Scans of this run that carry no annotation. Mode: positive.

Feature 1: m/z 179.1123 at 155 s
n	m/z (Th)	Int.
1	95.059	70
2	96.080	108
3	97.967	77
4	101.003	64
5	103.053	99
6	105.043	80
7	106.065	188
8	108.079	218
9	110.059	999
10	115.053	75
11	118.066	68
12	120.080	228
13	121.064	58
14	121.088	97
15	122.096	80
16	123.054	51
17	123.091	225
18	124.075	67
19	133.074	67
20	134.097	278
21	136.075	355
22	136.112	188
23	149.106	61
24	150.091	170
25	151.086	502
26	151.122	736
27	152.126	56
28	164.107	99

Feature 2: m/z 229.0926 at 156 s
n	m/z (Th)	Int.
1	103.054	318
2	105.069	363
3	115.053	286
4	117.069	297
5	131.049	999
6	131.084	174
7	132.053	172
8	133.064	680
9	144.057	415
10	145.065	253
11	146.058	185
12	147.092	215
13	148.098	354
14	156.044	255
15	156.080	173
16	158.060	337
17	159.081	178
18	161.107	744
19	162.091	419
20	164.107	216
21	172.075	587
22	173.071	443
23	179.117	185
24	181.133	548
25	184.075	297
26	195.071	316
27	201.102	760
28	209.111	446

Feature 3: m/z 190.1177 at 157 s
n	m/z (Th)	Int.
1	99.067	676
2	106.064	106
3	108.079	107
4	117.057	114
5	118.064	103
6	120.043	93
7	120.079	131
8	122.059	130
9	128.049	130
10	130.064	89
11	132.080	131
12	136.075	99
13	136.112	195
14	144.044	179
15	146.095	103
16	147.056	151
17	148.075	124
18	148.112	178
19	149.107	421
20	150.090	553
21	150.114	361
22	161.108	153
23	162.114	184
24	163.087	108
25	164.107	999
26	175.087	186
27	176.107	105
28	178.110	172

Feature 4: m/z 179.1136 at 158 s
n	m/z (Th)	Int.
1	95.059	75
2	101.002	152
3	103.052	60
4	105.068	54
5	106.064	262
6	108.080	303
7	110.059	999
8	111.063	82
9	115.052	75
10	117.056	68
11	117.069	73
12	118.065	60
13	120.080	242
14	121.087	194
15	122.095	102
16	123.054	77
17	123.090	300
18	124.075	80
19	134.095	291
20	136.075	418
21	136.112	310
22	150.091	135
23	151.086	499
24	151.122	610
25	152.088	56
26	152.127	75
27	162.091	78
28	164.107	107

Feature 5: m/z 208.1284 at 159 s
n	m/z (Th)	Int.
1	98.059	130
2	99.067	747
3	100.071	37
4	104.048	38
5	105.069	72
6	108.067	38
7	117.075	66
8	121.074	61
9	129.069	107
10	133.075	36
11	134.096	63
12	135.090	54
13	136.075	52
14	136.099	63
15	148.101	35
16	149.108	223
17	150.093	39
18	150.111	35
19	151.122	77
20	162.090	68
21	163.088	203
22	164.094	91
23	170.095	37
24	177.103	97
25	189.102	45
26	190.124	109
27	205.134	999
28	206.137	210

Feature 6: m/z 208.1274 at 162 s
n	m/z (Th)	Int.
1	96.044	33
2	96.079	34
3	98.059	97
4	99.067	999
5	100.072	57
6	105.069	63
7	117.078	86
8	118.065	32
9	120.079	43
10	128.062	42
11	129.069	151
12	134.096	62
13	138.128	32
14	146.095	33
15	149.106	134
16	150.091	58
17	155.061	33
18	156.081	34
19	161.108	63
20	162.091	123
21	163.087	134
22	164.093	39
23	177.102	93
24	189.138	36
25	190.122	109
26	191.120	32
27	205.133	550
28	206.138	130

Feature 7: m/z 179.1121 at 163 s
n	m/z (Th)	Int.
1	95.058	61
2	96.080	73
3	101.002	49
4	105.042	42
5	106.064	152
6	108.080	207
7	110.059	999
8	111.062	71
9	115.053	61
10	117.067	57
11	118.064	56
12	120.080	145
13	121.087	80
14	122.094	83
15	123.054	38
16	123.092	162
17	124.075	57
18	128.061	32
19	133.075	47
20	134.096	254
21	136.075	247
22	136.111	89
23	150.091	95
24	151.086	416
25	151.122	439
26	152.126	41
27	162.091	49
28	164.107	60

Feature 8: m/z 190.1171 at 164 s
n	m/z (Th)	Int.
1	95.059	102
2	98.059	123
3	99.067	999
4	106.064	130
5	108.080	127
6	115.053	100
7	120.080	114
8	121.075	118
9	122.084	132
10	132.080	92
11	136.112	130
12	146.060	89
13	147.056	108
14	147.092	96
15	148.076	96
16	148.113	101
17	149.071	158
18	149.107	741
19	150.090	410
20	150.114	688
21	161.107	163
22	162.115	169
23	163.122	95
24	164.108	532
25	165.102	303
26	175.088	169
27	176.107	157
28	178.110	411

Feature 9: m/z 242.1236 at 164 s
n	m/z (Th)	Int.
1	97.075	96
2	102.090	68
3	105.033	34
4	116.048	164
5	144.044	999
6	145.048	128

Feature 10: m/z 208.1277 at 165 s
n	m/z (Th)	Int.
1	98.059	131
2	99.067	999
3	100.071	96
4	103.053	33
5	105.069	79
6	106.064	32
7	109.077	31
8	115.053	50
9	117.077	92
10	119.086	32
11	122.070	34
12	124.085	43
13	128.061	37
14	129.069	152
15	136.097	31
16	138.127	38
17	149.106	78
18	162.092	35
19	163.087	51
20	189.138	35
21	190.123	120
22	205.134	137
23	206.134	37

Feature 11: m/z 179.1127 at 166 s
n	m/z (Th)	Int.
1	95.060	54
2	96.079	48
3	106.064	144
4	108.080	66
5	110.059	999
6	110.096	32
7	111.061	43
8	115.055	31
9	120.081	87
10	121.087	33
11	122.095	64
12	123.055	32
13	123.091	183
14	124.075	42
15	128.061	32
16	133.076	32
17	134.096	186
18	136.075	222
19	149.108	32
20	150.091	110
21	151.086	369
22	151.122	399
23	152.090	39
24	152.126	49
25	162.092	38

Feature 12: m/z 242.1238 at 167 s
n	m/z (Th)	Int.
1	97.075	136
2	102.090	43
3	116.048	155
4	129.069	39
5	144.044	999
6	145.047	84

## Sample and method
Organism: Photorhabdus or Xenorhabdus
Acquired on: impact
Study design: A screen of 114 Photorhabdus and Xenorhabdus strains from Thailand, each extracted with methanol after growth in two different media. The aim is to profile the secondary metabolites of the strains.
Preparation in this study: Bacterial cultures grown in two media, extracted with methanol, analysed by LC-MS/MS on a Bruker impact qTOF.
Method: Bruker impact qTOF LC-MS/MS
Material: bacterial culture extract
Extract: methanol
Project: PhotoXeno Thai screen
